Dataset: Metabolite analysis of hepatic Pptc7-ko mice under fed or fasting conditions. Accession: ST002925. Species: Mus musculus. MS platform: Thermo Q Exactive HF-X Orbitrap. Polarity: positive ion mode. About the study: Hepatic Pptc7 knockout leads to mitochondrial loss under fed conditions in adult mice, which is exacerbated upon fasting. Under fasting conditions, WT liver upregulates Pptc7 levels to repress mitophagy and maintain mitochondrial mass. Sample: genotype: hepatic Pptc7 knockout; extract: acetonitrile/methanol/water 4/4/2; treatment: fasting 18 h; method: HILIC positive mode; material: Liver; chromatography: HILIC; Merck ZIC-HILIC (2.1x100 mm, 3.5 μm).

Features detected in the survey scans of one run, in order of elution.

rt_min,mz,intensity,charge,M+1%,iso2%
3.15,778.536,2.5e5,1,55,-
3.16,104.993,2.9e6,1,4,-
3.16,138.128,1.4e6,-,-,-
3.16,821.474,1.3e6,-,-,-
3.16,214.141,1.1e6,-,-,-
3.16,800.494,1.1e6,-,-,-
3.16,173.067,5.8e5,-,-,-
3.16,181.010,5.1e5,-,-,-
3.16,136.654,3.3e5,-,-,-
3.16,137.439,3.1e5,-,-,-
3.16,275.389,2.3e5,-,-,-
3.17,123.941,1.4e6,-,-,-
3.17,86.097,1.1e6,-,-,-
3.19,104.993,2.6e6,1,4,-
3.19,178.072,2.4e6,1,10,-
3.19,258.108,4.0e5,-,-,-
3.19,551.250,2.6e5,-,-,-
3.20,200.054,2.9e6,-,-,-
3.20,138.043,2.8e6,-,-,-
3.20,273.084,1.7e6,-,-,-
3.20,346.331,1.2e6,1,26,-
3.20,160.025,4.5e5,-,-,-
3.20,273.977,3.9e5,-,-,-
3.20,241.191,3.8e5,-,-,-
3.21,799.490,1.9e6,-,-,-
3.21,295.066,1.1e6,1,10,-
3.21,272.258,8.8e5,1,21,-
3.21,652.338,7.0e5,1,38,-
3.21,822.477,5.7e5,1,40,-
3.21,936.720,5.3e5,1,64,-
3.21,270.315,3.1e5,-,-,-
3.21,801.497,2.9e5,-,-,-
3.21,273.166,2.5e5,-,-,-
3.22,115.070,1.0e6,-,-,-
3.22,177.000,3.8e5,-,-,-
3.23,139.052,2.5e5,-,-,-
3.23,244.005,2.4e5,-,-,-
3.24,174.149,1.3e6,-,-,-
3.24,99.056,6.4e5,-,-,-
3.24,214.216,5.9e5,-,-,-
3.25,138.128,1.3e6,-,-,-
3.25,201.058,2.7e5,-,-,-
3.26,115.070,1.5e6,-,-,-
3.26,250.104,1.1e6,1,11,-
3.26,194.164,2.8e5,-,-,-
3.27,332.316,4.0e5,-,-,-
3.28,831.570,3.9e5,-,-,-
3.28,114.145,2.3e5,-,-,-
3.31,79.990,1.2e6,-,-,-
3.34,260.258,3.8e5,-,-,-
3.34,804.332,2.5e5,1,52,-
3.34,844.525,2.4e5,-,-,-
3.35,190.053,3.5e5,-,-,-
3.35,449.233,2.4e5,-,-,-
3.36,113.035,3.0e5,-,-,-
3.37,104.993,2.8e6,-,-,-
3.37,79.990,1.2e6,-,-,-
3.37,86.097,9.6e5,-,-,-
3.37,192.944,4.3e5,-,-,-
3.39,213.059,2.7e5,-,-,-
3.40,230.051,2.4e5,-,-,-
3.43,130.086,1.5e6,-,-,-
3.43,333.334,4.3e5,-,-,-
3.46,115.063,6.2e5,-,-,-
3.48,104.993,2.9e6,-,-,-
3.50,79.990,1.2e6,-,-,-
3.50,86.097,9.7e5,-,-,-
3.51,244.227,2.7e5,-,-,-
3.52,777.515,2.9e6,-,-,-
3.52,529.274,6.6e5,-,-,-
3.52,372.347,2.8e5,-,-,-
3.53,136.048,2.9e6,-,-,-
3.53,489.318,2.9e5,-,-,-
3.54,177.074,2.4e5,-,-,-
3.55,528.270,2.0e6,-,-,-
3.55,227.125,1.6e6,-,-,-
3.55,377.145,9.6e5,-,-,-
3.55,778.517,7.5e5,-,-,-
3.56,152.022,4.5e5,-,-,-
3.58,115.063,7.1e5,-,-,-
3.60,114.145,2.5e5,-,-,-
3.60,113.987,2.4e5,-,-,-
3.60,155.093,2.4e5,-,-,-
3.62,79.990,1.2e6,-,-,-
3.63,290.269,2.8e6,1,19,-
3.63,399.127,3.1e5,-,-,-
3.64,152.071,3.4e5,-,-,-
3.65,166.072,2.1e6,1,7,-
3.65,176.074,3.5e5,-,-,-
3.66,708.512,7.3e5,-,-,-
3.66,799.511,3.9e5,1,32,-
3.66,460.269,2.3e5,-,-,-
3.67,694.496,5.8e5,1,54,-
3.67,286.310,5.6e5,-,-,-
3.69,142.086,1.4e6,1,9,-
3.70,146.100,4.5e5,-,-,-
3.72,123.055,2.0e6,-,-,-
3.73,240.149,2.4e6,1,16,-
3.73,316.175,3.1e5,-,-,-
3.73,164.068,2.4e5,-,-,-
3.74,709.515,4.1e5,-,-,-
3.76,123.941,1.4e6,-,-,-
3.77,79.990,1.1e6,-,-,-
3.77,86.097,1.0e6,-,-,-
3.77,104.107,1.0e6,-,-,-
3.77,114.092,6.6e5,-,-,-
3.78,112.087,1.3e6,-,-,-
3.78,211.916,4.1e5,-,-,-
3.78,224.237,2.5e5,-,-,-
3.79,258.279,1.8e6,1,19,-
3.79,71.061,7.2e5,-,-,-
3.79,300.289,4.1e5,1,26,-
3.79,561.266,3.3e5,-,-,-
3.79,275.075,2.3e5,-,-,-
3.82,119.060,6.8e5,-,-,-
3.82,94.066,3.8e5,-,-,-
3.83,138.128,1.5e6,-,-,-
3.83,236.118,2.5e5,-,-,-
3.85,175.023,3.6e5,-,-,-
3.86,94.066,6.0e5,-,-,-
3.87,104.993,2.8e6,-,-,-
3.88,212.318,1.2e6,-,-,-
3.88,440.373,4.0e5,-,-,-
3.89,119.060,1.3e6,-,-,-
3.89,277.922,3.0e5,-,-,-
3.90,481.281,1.0e6,-,-,-
3.90,271.092,8.7e5,-,-,-
3.90,242.284,5.0e5,-,-,-
3.90,194.068,3.9e5,-,-,-
3.90,865.527,2.7e5,-,-,-
3.92,539.284,6.9e5,-,-,-
3.92,282.279,5.4e5,-,-,-
3.92,198.043,2.7e5,-,-,-
3.92,93.057,2.4e5,-,-,-
3.92,438.358,8.7e5,1,30,-
3.92,118.065,6.9e5,-,-,-
3.92,211.955,2.9e5,-,-,-
3.94,112.087,1.4e6,-,-,-
3.94,77.039,4.3e5,-,-,-
3.94,414.358,3.8e5,-,-,-
3.94,889.528,2.8e5,1,47,-
3.95,195.091,9.6e5,-,-,-
3.95,645.240,3.3e5,1,35,-
3.96,119.060,1.5e6,-,-,-
3.96,486.225,7.6e5,1,26,-
3.96,226.097,7.1e5,-,-,-
3.96,576.236,2.7e5,1,38,-
3.97,538.281,2.6e6,-,-,-
3.97,211.916,1.4e6,-,-,-
3.97,560.263,1.2e6,-,-,-
3.97,262.238,1.1e6,1,16,-
3.97,412.342,9.0e5,-,-,-
3.97,446.399,4.0e5,-,-,-
3.97,293.896,3.4e5,-,-,-
3.97,554.255,3.3e5,1,31,-
3.97,402.358,2.6e5,-,-,-
3.98,104.993,2.9e6,1,4,-
3.98,123.055,1.8e6,-,-,-
3.98,587.370,1.3e6,1,38,-
3.98,626.322,1.2e6,1,40,15
3.98,86.097,1.1e6,-,-,-
3.98,211.365,6.7e5,-,-,-
3.98,212.876,6.7e5,-,-,-
3.98,224.892,4.5e5,-,-,-
3.98,913.529,3.7e5,1,52,-
3.98,234.077,3.3e5,-,-,-
3.98,423.229,2.9e5,-,-,-
3.99,410.326,5.6e5,1,28,-
3.99,211.110,5.6e5,-,-,-
3.99,237.113,3.0e5,-,-,-
3.99,183.185,2.8e5,-,-,-
3.99,228.113,2.5e5,-,-,-
4.00,232.119,4.1e5,-,-,-
4.04,79.990,1.4e6,-,-,-
4.04,212.318,1.3e6,-,-,-
4.04,211.922,3.6e5,-,-,-
4.05,107.967,2.2e6,-,-,-
4.05,137.046,1.6e6,-,-,-
4.05,123.941,1.5e6,-,-,-
4.05,141.913,2.7e5,-,-,-
4.06,150.076,3.1e5,-,-,-
4.07,384.311,1.1e6,1,22,-
4.07,386.326,5.5e5,1,27,-
4.07,408.311,3.0e5,-,-,-
4.08,631.123,3.9e5,1,31,-
4.08,197.004,2.5e5,-,-,-
4.09,153.041,1.3e6,-,-,-
4.09,382.295,6.0e5,1,25,-
4.10,214.253,2.7e6,1,17,-
4.14,272.258,5.7e5,1,18,-
4.14,296.140,2.5e5,-,-,-
4.14,438.197,2.5e5,-,-,-
4.15,137.046,1.4e6,-,-,-
4.16,126.066,6.5e5,-,-,-
4.17,358.295,4.6e5,1,22,-
4.20,104.993,2.7e6,-,-,-
4.21,148.993,1.5e6,-,-,-
4.21,123.941,1.4e6,-,-,-
4.21,356.279,9.9e5,1,20,-
4.21,272.185,5.4e5,1,15,-
